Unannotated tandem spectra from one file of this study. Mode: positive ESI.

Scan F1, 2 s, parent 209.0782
  209.079 <100>
  191.068 <5>
  163.112 <2>
  153.091 <2>
  149.096 <2>
  149.060 <4>
  147.112 <2>
  126.128 <3>
  86.097 <3>
  84.960 <5>

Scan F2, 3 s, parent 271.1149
  271.115 <100>
  197.079 <50>
  186.052 <16>
  162.134 <20>
  142.837 <17>
  137.058 <16>
  123.042 <38>
  84.960 <21>
  59.031 <14>

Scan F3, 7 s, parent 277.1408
  277.141 <100>
  262.929 <10>
  235.169 <4>
  226.153 <5>
  205.254 <4>
  150.861 <4>
  123.042 <4>
  96.983 <4>
  84.960 <4>
  83.930 <4>

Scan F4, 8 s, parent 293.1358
  293.136 <100>
  291.227 <3>
  275.125 <5>
  240.098 <3>
  235.094 <6>
  174.146 <4>
  154.056 <4>
  153.025 <4>
  149.049 <4>
  123.042 <6>

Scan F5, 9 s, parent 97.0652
  97.065 <67>
  90.948 <18>
  79.055 <11>
  72.938 <100>
  69.071 <8>
  67.055 <3>
  56.943 <52>
  55.946 <5>
  55.935 <20>
  55.055 <5>

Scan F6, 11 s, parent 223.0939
  223.094 <100>
  205.084 <9>
  181.122 <4>
  163.073 <4>
  125.021 <4>
  123.081 <5>
  111.018 <4>
  84.960 <6>
  84.081 <4>
  83.086 <4>

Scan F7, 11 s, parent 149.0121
  121.101 <3>
  121.040 <3>
  121.029 <20>
  120.981 <3>
  107.086 <3>
  105.964 <5>
  105.935 <3>
  102.971 <17>
  84.960 <100>
  65.039 <5>

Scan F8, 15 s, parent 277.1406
  277.141 <100>
  262.929 <15>
  235.170 <9>
  203.104 <6>
  131.070 <3>
  94.947 <4>
  65.037 <3>
  57.071 <3>

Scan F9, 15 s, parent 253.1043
  253.105 <100>
  235.132 <10>
  225.043 <12>
  203.105 <8>
  195.100 <25>
  123.042 <26>
  105.878 <9>
  84.960 <13>
  56.966 <9>

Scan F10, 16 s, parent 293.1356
  293.136 <100>
  235.094 <5>
  192.791 <5>
  141.176 <5>
  98.930 <3>
  91.003 <4>
  86.097 <4>
  84.034 <4>
  76.096 <4>
  54.931 <4>

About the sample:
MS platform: Q Exactive
Preparation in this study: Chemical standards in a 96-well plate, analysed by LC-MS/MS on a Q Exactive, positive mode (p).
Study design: A plate of chemical standards run on a Q Exactive to build reference MS/MS spectra for the GNPS library using the MSMS-Chooser workflow. Each well holds a different standard, so there is no experimental comparison.
Run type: standard
Method: Q Exactive, positive mode, LC-MS/MS
Project: MSMS-Chooser - GNPS00006
Keywords: GNPS, Chemical Standards, MSMS-Chooser
